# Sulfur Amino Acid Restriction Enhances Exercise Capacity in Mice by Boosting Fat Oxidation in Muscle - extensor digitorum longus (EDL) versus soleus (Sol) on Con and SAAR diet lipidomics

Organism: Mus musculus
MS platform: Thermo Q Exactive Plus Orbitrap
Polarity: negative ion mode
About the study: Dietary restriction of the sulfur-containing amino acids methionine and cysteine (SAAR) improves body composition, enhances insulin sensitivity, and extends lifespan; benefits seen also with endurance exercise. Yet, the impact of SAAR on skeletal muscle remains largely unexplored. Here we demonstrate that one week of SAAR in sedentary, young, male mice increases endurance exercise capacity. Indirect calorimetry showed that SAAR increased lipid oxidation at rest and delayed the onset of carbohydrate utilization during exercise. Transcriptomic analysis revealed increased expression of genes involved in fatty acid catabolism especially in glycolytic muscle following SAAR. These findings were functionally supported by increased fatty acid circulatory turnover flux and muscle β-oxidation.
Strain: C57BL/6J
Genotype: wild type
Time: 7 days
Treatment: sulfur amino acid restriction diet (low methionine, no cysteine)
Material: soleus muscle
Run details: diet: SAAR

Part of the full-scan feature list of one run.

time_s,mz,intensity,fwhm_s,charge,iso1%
624,493.426,1.1e6,17,1,35
624,497.291,5.5e5,10,1,30
624,257.819,4.6e5,67,-,-
624,836.509,3.9e5,34,1,52
624,655.443,2.7e5,8,1,40
624,556.422,2.3e5,15,1,26
624,467.374,2.1e5,17,1,29
624,794.497,2.0e5,43,1,52
624,397.332,1.9e5,14,1,37
626,325.275,3.8e5,10,1,21
626,439.416,3.3e5,11,1,33
626,655.474,2.6e5,7,1,54
626,963.584,2.3e5,11,1,58
626,219.845,2.0e5,45,-,-
626,368.316,1.6e5,7,-,-
626,385.192,1.5e5,8,-,-
626,872.566,1.4e5,27,1,68
626,491.239,1.3e5,7,-,-
627,283.243,8.0e5,8,1,25
627,461.348,4.8e5,11,1,41
627,488.075,3.3e5,8,1,23
627,975.547,3.3e5,11,1,69
627,341.306,2.7e5,32,-,-
627,337.194,2.6e5,8,-,-
627,961.569,1.8e5,14,1,60
627,259.816,1.8e5,53,-,-
627,581.457,1.5e5,6,-,-
629,255.822,4.8e5,70,-,-
629,555.325,4.1e5,10,1,42
629,979.845,3.4e5,8,1,64
629,205.160,2.9e5,8,-,-
629,631.474,2.5e5,8,1,59
629,605.456,2.2e5,8,-,-
629,433.332,2.1e5,11,-,-
629,559.474,1.7e5,6,-,-
629,363.210,1.6e5,8,-,-
630,583.474,4.1e5,7,1,30
630,303.065,3.6e5,6,-,-
630,367.285,2.3e5,27,-,-
630,435.384,1.7e5,18,1,30
630,584.454,1.5e5,28,-,-
631,295.264,6.6e5,11,1,23
631,732.294,5.4e5,8,1,34
631,482.068,3.8e5,11,1,25
631,355.322,2.3e5,32,-,-
631,839.529,1.5e5,45,-,-
631,232.975,1.4e5,56,-,-
633,709.469,5.4e5,7,1,55
633,678.981,1.9e5,115,-,-
633,339.233,1.5e5,29,-,-
633,743.474,1.5e5,8,1,51
633,683.454,1.3e5,7,-,-
634,467.410,5.5e5,11,1,37
634,770.663,2.1e5,13,1,45
634,381.468,1.8e5,8,-,-
634,506.093,1.5e5,10,-,-
636,427.234,1.1e6,8,1,30
636,861.501,7.9e5,10,1,53
636,669.459,5.7e5,11,1,43
636,767.688,2.1e5,10,1,50
636,697.470,1.5e5,7,1,64
636,444.224,1.4e5,8,-,-
637,220.147,7.6e5,14,1,13
637,637.470,3.0e5,11,1,50
637,471.260,1.8e5,10,-,-
637,864.477,1.5e5,7,-,-
637,649.470,1.4e5,7,-,-
638,755.475,1.1e6,10,1,43
638,791.451,1.1e6,10,1,46
638,818.469,7.1e5,11,1,51
638,581.479,5.3e5,20,1,41
638,551.468,4.3e5,25,1,41
638,665.501,3.4e5,13,1,68
638,383.353,2.0e5,15,-,-
638,670.409,1.8e5,8,-,-
638,920.566,1.8e5,29,1,57
638,415.322,1.7e5,18,-,-
640,787.657,1.2e6,11,1,50
640,507.442,3.0e5,29,-,-
640,887.620,1.5e5,11,1,66
641,750.305,1.1e6,26,-,-
641,949.605,2.7e5,10,1,57
641,586.469,2.1e5,11,-,-
641,643.437,1.7e5,11,-,-
641,425.364,1.5e5,39,-,-
641,468.243,1.5e5,11,-,-
641,651.521,1.4e5,38,-,-
642,790.632,1.2e6,11,1,47
642,303.069,7.9e5,18,-,-
642,523.473,5.7e5,11,1,37
642,553.484,4.3e5,15,1,36
642,341.248,3.0e5,28,-,-
642,365.268,2.3e5,11,-,-
642,511.400,2.3e5,11,-,-
642,483.314,2.2e5,10,-,-
642,549.242,1.9e5,14,-,-
642,766.614,1.8e5,13,-,-
642,469.332,1.5e5,17,-,-
644,699.190,9.4e5,11,1,41
644,753.280,5.5e5,14,1,37
644,726.260,4.3e5,24,1,28
644,994.523,3.5e5,11,1,59
644,671.415,1.9e5,29,-,-
644,812.508,1.4e5,20,-,-
645,607.474,1.0e6,8,1,51
645,399.221,9.3e5,11,1,24
645,467.239,6.0e5,18,-,-
645,519.312,5.9e5,10,1,43
645,441.267,5.1e5,8,1,27
645,711.459,4.8e5,11,-,-
645,633.490,3.8e5,7,1,45
645,984.879,3.4e5,15,-,-
645,587.505,3.3e5,10,1,48
645,955.677,3.2e5,8,1,59
645,416.317,2.9e5,8,-,-
645,532.213,2.6e5,8,-,-
645,978.526,2.4e5,11,1,72
645,999.560,2.2e5,8,-,-
645,439.379,2.2e5,17,-,-
645,737.284,2.1e5,20,-,-
645,543.333,2.0e5,7,-,-
645,502.296,1.8e5,13,-,-
645,656.475,1.8e5,8,-,-
645,371.220,1.5e5,17,-,-
645,679.422,1.4e5,13,-,-
645,478.114,1.4e5,8,-,-
645,443.228,1.3e5,11,-,-
647,388.211,3.7e5,13,1,22
647,411.252,2.1e5,10,-,-
647,687.414,1.9e5,10,-,-
647,363.189,1.6e5,11,-,-
647,655.472,1.6e5,7,-,-
647,468.088,1.4e5,6,-,-
648,848.566,8.9e5,8,1,47
648,361.192,5.8e5,13,-,-
648,415.216,3.1e5,7,-,-
648,832.569,2.6e5,10,-,-
648,475.234,1.9e5,11,-,-
648,522.460,1.4e5,25,-,-
648,470.086,1.3e5,6,-,-
649,464.074,9.9e5,10,-,-
649,466.071,7.4e5,13,-,-
649,325.275,5.7e5,10,-,-
649,626.271,3.6e5,8,-,-
649,468.069,2.8e5,8,-,-
649,745.461,2.0e5,7,-,-
649,892.593,1.9e5,14,-,-
649,443.194,1.7e5,14,-,-
649,977.562,1.5e5,19,-,-
649,728.258,1.4e5,20,-,-
651,983.876,4.6e5,15,-,-
651,393.278,3.1e5,7,-,-
651,557.434,2.6e5,12,-,-
651,681.531,2.5e5,10,-,-
652,734.310,9.1e5,42,-,-
652,663.458,7.7e5,8,1,44
652,381.337,5.6e5,42,-,-
652,930.528,5.0e5,14,-,-
652,751.309,4.7e5,11,-,-
652,414.079,4.4e5,11,-,-
652,219.855,4.2e5,11,-,-
652,636.338,4.1e5,10,-,-
652,236.105,4.1e5,19,-,-
652,221.852,3.9e5,11,-,-
652,997.764,3.7e5,11,1,45
652,699.601,3.7e5,11,-,-
652,399.311,3.5e5,8,-,-
652,965.760,3.1e5,11,1,77
652,859.677,3.1e5,6,-,-
652,604.462,3.0e5,14,-,-
652,708.013,3.0e5,77,-,-
652,609.510,2.7e5,15,-,-
652,223.134,1.8e5,22,-,-
652,607.495,1.4e5,7,-,-
654,221.889,1.2e6,11,-,-
654,935.876,1.2e6,12,1,66
654,355.158,9.6e5,10,-,-
654,309.174,6.9e5,8,-,-
654,430.113,6.7e5,11,-,-
654,481.426,6.7e5,10,1,20
654,427.114,6.0e5,10,-,-
654,991.579,5.9e5,11,1,45
654,472.298,5.8e5,10,1,21
654,762.633,5.4e5,11,-,-
654,473.282,5.3e5,10,-,-
654,477.249,5.1e5,120,-,-
654,521.457,4.8e5,29,-,-
654,442.152,4.7e5,11,-,-
654,706.017,4.7e5,6,-,-
654,288.031,4.7e5,39,-,-
654,353.210,4.6e5,11,-,-
654,484.213,4.5e5,8,-,-
654,255.621,4.4e5,8,-,-
654,501.242,4.4e5,12,-,-
654,411.348,4.3e5,8,-,-
654,946.524,3.8e5,11,1,43
654,353.200,3.8e5,7,-,-
654,516.312,3.1e5,10,-,-
654,391.322,2.1e5,11,-,-
654,429.113,1.9e5,7,-,-
